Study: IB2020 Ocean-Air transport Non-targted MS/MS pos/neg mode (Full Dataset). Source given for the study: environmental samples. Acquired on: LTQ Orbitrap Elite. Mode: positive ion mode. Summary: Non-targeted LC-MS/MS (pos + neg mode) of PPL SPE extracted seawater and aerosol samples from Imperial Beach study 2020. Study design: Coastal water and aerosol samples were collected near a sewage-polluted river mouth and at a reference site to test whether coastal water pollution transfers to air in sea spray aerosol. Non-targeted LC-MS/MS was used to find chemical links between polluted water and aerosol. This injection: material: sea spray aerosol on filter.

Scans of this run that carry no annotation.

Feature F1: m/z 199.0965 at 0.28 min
strong (>30%): 199.0950 193.0635 187.0536 181.0847 171.0790 163.0741 157.0998
medium (5-30%): 181.1592 181.0629 162.0099 155.0476 153.0900 121.0270 116.0304 111.0431 75.0887 74.9296 65.0706 61.0256 54.9953

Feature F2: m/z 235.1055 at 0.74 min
strong (>30%): 235.1064 151.0385
medium (5-30%): 131.9740 111.0531
weak (<5%): 220.0945 217.1592 217.1207 217.0861 211.9012 207.1006 207.0544 199.1476 199.1127 193.1365 193.1219 193.0851 189.1634 189.1270 189.0906 179.1070 177.0913 175.1479 175.1120 175.0749 161.1323 161.0960 158.8852 157.1007 147.1166 147.0803 140.9822 137.0600 136.9209 133.1016 113.9633 73.9286

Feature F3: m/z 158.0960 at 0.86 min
strong (>30%): 158.0958
medium (5-30%): 125.0020
weak (<5%): 148.0180 106.9914 102.0907 97.0071 78.9969

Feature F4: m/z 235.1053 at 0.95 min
strong (>30%): 235.1062 151.0384
medium (5-30%): 207.0531 111.0531
weak (<5%): 225.0636 217.1584 217.1211 217.0848 207.0801 203.0697 199.1093 193.1203 193.0841 189.1635 189.1265 189.0911 189.0420 179.1043 177.0907 175.1467 175.1094 175.0739 165.0903 163.0268 159.1155 151.0741 147.1149 147.0791 135.1160 133.0997 131.9728 121.1000 113.9624 109.0640 107.0847 89.8885

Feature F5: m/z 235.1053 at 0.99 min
strong (>30%): 235.1063 151.0385
medium (5-30%): 207.0534 111.0532
weak (<5%): 225.0650 217.1944 217.1585 217.1201 217.0860 208.8669 207.1379 207.1012 199.1480 199.1100 193.1219 189.1278 189.0900 189.0425 181.0387 179.1066 175.1474 175.1115 175.0747 163.0273 161.1327 147.1167 147.0812 133.1020 131.9736 124.8988 119.0853 114.9191 110.9970 109.1005 91.1075

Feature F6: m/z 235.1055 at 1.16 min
strong (>30%): 235.1063 151.0386
medium (5-30%): 111.0532
weak (<5%): 220.9266 217.1582 217.1222 217.0861 211.9269 207.1368 193.1217 189.1627 189.1267 189.0906 179.1067 175.1117 175.0750 165.0911 161.1321 157.1018 149.0948 147.1167 137.0953 131.9743 121.0644 113.9637 63.9885 57.0701

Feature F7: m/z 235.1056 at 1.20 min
strong (>30%): 235.1063 151.0385
medium (5-30%): 111.0532
weak (<5%): 230.8066 217.1588 217.1216 217.0858 207.1372 199.2129 199.1480 197.9119 196.0204 193.1215 189.1637 189.1269 189.0908 179.1068 175.1478 175.1118 175.0752 174.2229 149.0964 147.1172 133.1010 131.9742 128.8665 113.9634 112.1524 68.9989 67.0426 56.9949

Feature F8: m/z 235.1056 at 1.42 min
strong (>30%): 235.1061 151.0385
medium (5-30%): 111.0532
weak (<5%): 225.2022 221.9405 217.1583 217.1203 217.0864 217.0496 217.0158 211.9252 210.9461 207.0988 199.1476 193.1217 189.1634 189.1279 189.0896 179.1064 177.0907 175.1473 175.1118 175.0744 161.0952 137.0957 136.0976 133.1004 123.9574 119.0852 83.0132

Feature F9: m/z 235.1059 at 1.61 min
strong (>30%): 235.1063 151.0387
medium (5-30%): 111.0532
weak (<5%): 217.1585 217.1231 217.0855 207.0308 189.1629 189.1278 189.0550 179.1065 175.1481 175.1114 175.0751 137.0953 137.0597 133.1010 131.9735 127.1274 79.9108 61.9237

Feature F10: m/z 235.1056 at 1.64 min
strong (>30%): 235.1065 151.0387
medium (5-30%): 111.0532
weak (<5%): 217.1587 217.1221 217.0862 217.0134 207.0309 200.2369 199.1472 193.1207 193.0850 191.0701 189.1641 189.1267 189.0907 179.1051 175.1480 175.1118 161.0956 159.1167 152.0434 151.0753 148.9892 143.1727 135.0793 133.1001 122.1583 121.1011 109.0646 107.0380 84.1201 73.9921 66.0541 58.9247 54.0818

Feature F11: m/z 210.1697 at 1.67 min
strong (>30%): 205.0386 204.9756 192.1012 192.0644 186.9647 184.8474 144.9604 128.0700
medium (5-30%): 178.1856 114.1539 98.8808 84.0803

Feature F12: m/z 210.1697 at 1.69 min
strong (>30%): 192.1022 192.0655 186.9647
medium (5-30%): 204.9312 193.0507 151.0174 99.0914 63.0699 60.0249

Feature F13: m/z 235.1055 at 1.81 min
strong (>30%): 235.1062 151.0385
medium (5-30%): 111.0531
weak (<5%): 230.0305 217.1584 217.1226 217.0848 217.0132 207.1375 207.0310 199.1483 194.8261 193.1226 193.0846 189.1641 189.1267 189.0908 177.1270 175.1116 175.0744 147.1157 147.0785 135.0798 134.1707 133.1013 131.9736 129.8974 123.0796 123.0412 116.1215 65.0297 57.9151

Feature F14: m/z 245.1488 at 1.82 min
strong (>30%): 245.1503
medium (5-30%): 227.1429 227.1076 203.1050 188.9847 175.1141 153.9627 127.1248 122.0632 121.1499

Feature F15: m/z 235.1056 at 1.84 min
strong (>30%): 235.1064 151.0387
medium (5-30%): 111.0532
weak (<5%): 230.8792 217.1591 217.1224 217.0140 207.0310 189.1639 189.1267 189.0914 179.1066 177.1283 177.0903 175.1475 175.1118 175.0746 161.1328 161.0968 159.1161 157.8340 149.0246 148.9883 147.1163 143.8522 133.1013 131.9737 120.0989 108.9162 107.0852 55.9576

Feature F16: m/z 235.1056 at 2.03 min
strong (>30%): 235.1063 151.0385
medium (5-30%): 111.0532
weak (<5%): 217.1589 217.1220 217.0863 217.0137 207.1376 207.1020 207.0309 201.9295 199.1491 193.1594 193.1216 189.1273 189.0913 179.1065 177.1712 175.1469 175.1115 175.0747 161.1323 161.0954 151.1728 133.1006 124.1219 119.0852 113.0592 109.1005 86.9791 69.9285 68.9406

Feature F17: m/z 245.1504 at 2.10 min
strong (>30%): 227.1434 227.1077 217.1228 199.1119 185.0582 172.0165 125.9783 97.9506 78.9110 64.0369

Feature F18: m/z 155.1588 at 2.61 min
strong (>30%): 155.1589 121.0978
medium (5-30%): 92.0601 91.0539
weak (<5%): 137.0594 131.9739 113.9633 109.0645 95.0488 93.0660

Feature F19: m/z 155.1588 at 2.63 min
strong (>30%): 155.1587 121.0977
medium (5-30%): 92.0601 91.0538
weak (<5%): 137.0595 131.9738 113.9633 109.0644 95.0485 93.0661

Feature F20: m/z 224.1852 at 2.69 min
strong (>30%): 206.1535 206.1158 200.9721 177.9561 165.0905 155.9740
medium (5-30%): 219.0531 178.0861 174.9913 166.0724 146.1032 132.0242 129.0777 89.8881 86.9188 62.0774 61.9324 60.9091

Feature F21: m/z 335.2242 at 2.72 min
strong (>30%): 303.1415 150.1273
medium (5-30%): 321.2931 301.8989 212.9141 192.1945 182.1276 170.9373 123.0244 114.0757 81.9457 60.0910

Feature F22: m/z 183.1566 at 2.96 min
strong (>30%): 165.1460
medium (5-30%): 183.1577
weak (<5%): 161.0641 123.0798

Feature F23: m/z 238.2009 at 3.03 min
strong (>30%): 220.1318 220.0950 196.1322 176.0701 101.0590
medium (5-30%): 230.0587 220.1667 208.1719 98.8841 93.9041 87.8913 59.9164 53.8976

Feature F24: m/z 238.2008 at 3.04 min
strong (>30%): 220.1699 220.1331 220.0967 218.0847 214.9131 206.0815 206.0431 196.1323 176.0697 161.0159 152.0704 108.9362
medium (5-30%): 192.0750 178.0493 170.7898 112.0636 88.9144 70.8969

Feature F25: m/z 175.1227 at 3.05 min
strong (>30%): 175.1223
weak (<5%): 151.9368 147.1155 147.0802 147.0435 119.0852

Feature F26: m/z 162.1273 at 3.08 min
strong (>30%): 162.1270
weak (<5%): 156.0562 150.0457 138.9852 134.0598

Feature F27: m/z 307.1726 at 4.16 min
strong (>30%): 307.1726 185.1361
medium (5-30%): 186.1394
weak (<5%): 275.1466 153.1100 105.0332 85.0836

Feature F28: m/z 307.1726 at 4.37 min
strong (>30%): 307.1734 185.1359
weak (<5%): 275.1447 153.1094 85.0835

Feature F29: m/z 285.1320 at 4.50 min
strong (>30%): 285.1290
weak (<5%): 267.1164 267.0635 267.0270 239.0681 203.0576 199.1122 186.1376 172.9251 165.0540 126.8641 123.0794 118.0155 113.0591 104.1048 99.0433 95.0847 92.9440 63.9982 50.0694

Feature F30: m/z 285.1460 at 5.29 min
strong (>30%): 285.1450
weak (<5%): 267.1749 263.0820 257.1172 257.0799 243.1126 239.1454 239.1072 239.0708 225.0917 225.0534 211.1127 186.0555 173.0967 169.1007 143.1908 127.0756 82.9842

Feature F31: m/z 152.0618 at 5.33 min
strong (>30%): 152.0621
weak (<5%): 150.0467 146.0683 145.0649 103.0541

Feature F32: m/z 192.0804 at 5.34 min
strong (>30%): 192.0806 169.0646
weak (<5%): 160.0754 152.0602 145.0650

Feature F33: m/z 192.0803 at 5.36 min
strong (>30%): 192.0807 169.0645
weak (<5%): 187.0438 178.0388 168.9771 152.0559

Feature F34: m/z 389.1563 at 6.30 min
strong (>30%): 389.1551
medium (5-30%): 371.1818
weak (<5%): 345.2029 345.1648 315.1201 127.1097

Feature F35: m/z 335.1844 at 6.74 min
strong (>30%): 335.1818 289.1792 243.1738
medium (5-30%): 271.1686 225.1631
weak (<5%): 317.1736 277.1401 275.1626 261.1839 233.1158 215.1787 205.1198 95.0851

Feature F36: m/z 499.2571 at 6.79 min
strong (>30%): 305.1265
medium (5-30%): 499.2549 328.1425 323.1375 287.1158
weak (<5%): 347.1730 329.1595 310.1324 269.1045 229.1403

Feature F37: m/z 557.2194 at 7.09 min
strong (>30%): 557.2124 471.1826 453.1690 385.1451 367.1351 299.1091 281.0985
medium (5-30%): 404.2814 213.0724 195.0622 126.0222
weak (<5%): 518.8886 515.5206 482.6920 374.1551 333.1263 297.2828 291.3467 193.1901 166.1160 70.0864 69.0200

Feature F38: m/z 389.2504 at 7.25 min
strong (>30%): 389.2530
medium (5-30%): 353.1924
weak (<5%): 371.2225 371.1815 361.1470 345.2027 336.2699 331.1487 329.1728 308.3656 307.1144 301.7462 285.1336 274.7424 256.8491 240.2356 183.1168 167.0888 125.9008 121.1010 111.9094 107.8793 87.8836

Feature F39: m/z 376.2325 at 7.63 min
strong (>30%): 297.0900 213.1089 172.0702 155.0677 113.0592
medium (5-30%): 358.2768 342.3327 305.9874 280.1847 236.0040 222.0173 197.1154 191.8242 140.0377 139.0730 127.8702 118.0654 97.0257 95.0790 87.1034 68.0179

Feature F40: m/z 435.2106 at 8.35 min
strong (>30%): 435.2133 335.1220
medium (5-30%): 265.0806 235.0334 223.0684 217.0227 155.0676 146.9814
weak (<5%): 417.2641 386.2782 375.2155 321.1426 277.1403 271.1520 263.1260 261.1471 251.1262 237.1090 235.1319 230.1119 229.1407 221.1149 221.0555 213.1085 207.1347 207.0990 205.1214 203.0447 201.1629 193.0849 181.0835 164.9922 147.1167 133.1017 109.1012 86.0504
